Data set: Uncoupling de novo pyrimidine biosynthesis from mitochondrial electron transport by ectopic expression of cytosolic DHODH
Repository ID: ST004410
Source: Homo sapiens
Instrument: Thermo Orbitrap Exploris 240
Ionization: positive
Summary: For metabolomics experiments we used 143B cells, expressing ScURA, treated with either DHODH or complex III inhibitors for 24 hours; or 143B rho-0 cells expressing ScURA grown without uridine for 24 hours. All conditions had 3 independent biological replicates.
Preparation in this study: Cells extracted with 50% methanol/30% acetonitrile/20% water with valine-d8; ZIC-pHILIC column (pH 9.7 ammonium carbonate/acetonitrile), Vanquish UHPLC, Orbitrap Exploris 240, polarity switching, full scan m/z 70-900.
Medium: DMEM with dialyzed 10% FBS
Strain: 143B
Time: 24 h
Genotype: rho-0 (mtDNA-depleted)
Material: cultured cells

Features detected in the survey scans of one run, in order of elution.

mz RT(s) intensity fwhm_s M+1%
193.134 1030 5.2e4 234 -
358.234 1031 5.4e4 78 -
106.086 1032 7.8e4 224 -
241.216 1032 7.5e4 242 -
434.846 1033 5.4e4 114 -
157.988 1035 9.0e4 183 -
96.957 1035 5.1e4 120 -
428.276 1037 1.4e5 71 -
150.112 1037 1.3e5 214 -
295.937 1039 7.0e4 94 -
378.285 1040 7.1e4 497 -
116.071 1040 6.3e4 269 -
98.071 1040 5.3e4 24 -
176.092 1042 5.8e4 180 -
212.099 1045 1.9e5 8 -
396.332 1046 1.0e5 97 -
217.107 1048 9.8e4 345 -
234.185 1049 1.9e5 21 16
293.222 1049 8.0e4 24 -
243.207 1049 8.0e4 26 -
438.855 1049 5.3e4 101 -
220.133 1050 3.3e5 27 -
352.306 1050 1.9e5 499 -
240.152 1050 6.4e4 211 -
194.154 1050 5.6e4 43 -
161.096 1051 1.4e5 22 -
290.269 1051 7.3e4 22 -
308.280 1052 1.4e5 493 20
316.188 1052 6.3e4 25 -
248.201 1052 5.6e4 13 -
335.279 1053 7.2e4 496 -
159.113 1053 5.9e4 161 -
280.914 1054 7.2e4 146 -
212.164 1054 6.1e4 38 -
213.095 1054 5.9e4 7 -
117.066 1054 5.9e4 173 -
259.169 1054 5.3e4 28 -
327.008 1055 3.8e5 24 11
291.253 1055 1.2e5 495 22
331.002 1055 1.1e5 25 -
237.196 1055 1.1e5 55 -
374.063 1055 5.9e4 18 -
217.159 1055 5.7e4 23 -
372.066 1057 7.6e4 16 -
253.191 1057 7.4e4 28 -
213.149 1057 5.9e4 53 -
209.165 1057 5.4e4 32 -
329.005 1058 3.5e5 26 -
264.899 1059 3.3e5 79 -
462.845 1059 1.1e5 59 -
287.222 1059 7.2e4 21 -
332.280 1059 5.2e4 25 -
223.181 1060 1.9e5 36 -
199.169 1060 1.7e5 24 -
304.248 1060 1.2e5 18 -
268.139 1060 8.7e4 503 -
112.087 1060 7.2e4 148 -
298.249 1060 6.4e4 21 -
361.343 1060 6.4e4 13 -
168.102 1060 5.4e4 37 -
316.847 1060 5.3e4 68 -
104.071 1061 9.8e5 176 -
247.227 1061 2.0e5 228 -
197.129 1061 1.6e5 29 -
278.211 1061 9.2e4 16 -
259.190 1061 8.2e4 22 -
235.181 1061 8.0e4 18 -
388.227 1062 1.4e5 19 -
288.253 1062 6.9e4 44 -
264.253 1062 5.8e4 184 -
316.285 1062 1.3e5 25 -
238.180 1062 1.3e5 31 -
236.201 1062 8.3e4 23 -
298.274 1062 7.4e4 17 -
196.170 1062 7.0e4 23 -
229.199 1062 6.9e4 30 -
225.196 1063 2.4e5 49 -
410.041 1063 1.3e5 137 -
232.181 1063 1.2e5 23 -
244.227 1063 5.9e4 19 -
222.149 1063 5.7e4 20 -
149.023 1064 2.3e5 16 -
181.134 1064 1.1e5 36 -
273.254 1064 5.8e4 19 -
389.231 1064 5.3e4 16 -
279.159 1065 7.2e5 15 18
324.217 1065 2.6e5 14 17
320.233 1065 5.5e4 14 -
228.196 1066 3.6e5 49 -
209.154 1066 1.0e5 37 -
205.086 1066 7.2e4 17 -
280.873 1066 6.3e4 66 -
60.056 1067 1.4e5 39 -
258.243 1067 1.2e5 20 -
87.092 1067 1.2e5 97 -
254.248 1067 8.2e4 15 -
245.201 1067 6.5e4 16 -
250.180 1067 6.4e4 10 -
212.090 1067 5.5e4 23 -
275.176 1068 2.8e5 17 20
182.118 1068 9.4e4 31 -
272.258 1070 2.7e5 30 -
231.186 1071 1.4e5 15 17
299.909 1071 5.0e4 87 -
294.865 1072 6.6e4 151 -
436.342 1072 5.3e4 16 -
391.285 1073 9.2e4 24 -
247.181 1073 8.6e4 17 -
258.891 1073 8.3e4 80 -
237.185 1074 5.9e4 58 -
371.316 1075 1.1e5 35 -
220.170 1075 8.7e4 19 -
340.894 1075 7.6e4 79 -
276.931 1075 5.8e4 109 -
431.385 1077 6.5e4 21 -
419.316 1078 1.4e5 23 28
464.374 1078 7.1e4 22 -
95.060 1078 6.0e4 105 -
104.071 1079 9.4e5 24 -
139.123 1079 1.6e5 181 -
298.913 1079 5.5e4 80 -
286.881 1080 1.0e5 75 -
663.454 1080 9.5e4 38 50
681.484 1080 8.1e4 35 25
146.165 1082 6.5e5 75 -
432.023 1082 8.3e4 84 -
338.342 1084 5.6e5 19 23
709.516 1085 6.6e4 36 -
680.481 1086 1.7e5 39 -
147.169 1086 5.4e4 65 -
383.400 1087 1.2e5 19 -
362.876 1087 5.4e4 71 -
310.192 1088 1.7e5 21 20
708.512 1088 1.2e5 37 -
454.005 1090 6.3e4 79 -
195.186 1090 6.1e4 19 -
684.203 1092 5.5e4 337 -
111.092 1096 1.6e5 100 -
168.069 1096 5.6e4 105 -
113.107 1100 4.0e5 123 -
104.071 1102 8.6e5 15 -
72.081 1102 2.6e5 153 -
158.165 1106 9.8e4 145 -
128.954 1110 4.9e5 49 -
162.929 1112 5.9e4 97 -
202.922 1116 7.5e4 99 -
194.085 1120 5.7e5 12 -
226.905 1120 5.3e4 102 -
88.076 1121 3.4e5 338 -
186.912 1121 7.5e4 82 -
128.954 1122 5.5e5 14 -
168.946 1124 1.5e5 161 -
128.954 1127 5.2e5 5 -
171.113 1128 1.0e6 5 -
115.123 1128 3.8e5 152 -
234.918 1128 2.2e5 176 -
194.085 1132 5.2e5 5 -
171.113 1133 9.5e5 13 -
199.181 1133 9.8e4 501 14
85.076 1134 2.9e5 4 -
103.087 1134 1.6e5 4 -
274.910 1134 1.2e5 138 -
98.071 1134 8.5e4 5 -
128.954 1135 5.4e5 33 -
250.892 1136 6.0e4 113 -
329.280 1136 5.3e4 76 -
194.085 1138 5.1e5 16 -
143.154 1140 8.6e4 181 -
315.301 1141 3.4e5 36 21
85.076 1145 3.3e5 4 -
103.087 1145 2.0e5 4 -
98.071 1145 9.3e4 4 -
104.071 1147 6.8e5 12 -
250.217 1156 6.3e4 40 -
104.071 1158 6.4e5 12 -
85.076 1158 2.7e5 4 -
103.087 1158 1.4e5 4 -
184.181 1159 1.6e5 157 -
104.071 1162 5.9e5 8 -
194.085 1164 4.7e5 12 -
171.113 1165 7.6e5 21 -
104.071 1170 5.7e5 9 -
85.076 1173 4.8e5 4 -
103.087 1173 2.0e5 4 -
98.071 1173 1.6e5 4 -
104.071 1181 5.8e5 12 -
128.954 1188 4.3e5 12 -
230.248 1189 8.1e4 43 -
171.113 1190 7.1e5 5 -
171.113 1194 7.2e5 5 -
234.077 1195 4.9e5 132 -
212.212 1198 1.4e5 163 -
234.077 1199 4.9e5 8 -
85.076 1199 4.0e5 4 -
103.087 1199 1.6e5 4 -
98.071 1199 1.0e5 4 -
171.113 1204 7.2e5 8 -
104.071 1204 5.9e5 8 -
171.113 1207 7.6e5 8 -
194.085 1208 3.9e5 9 -
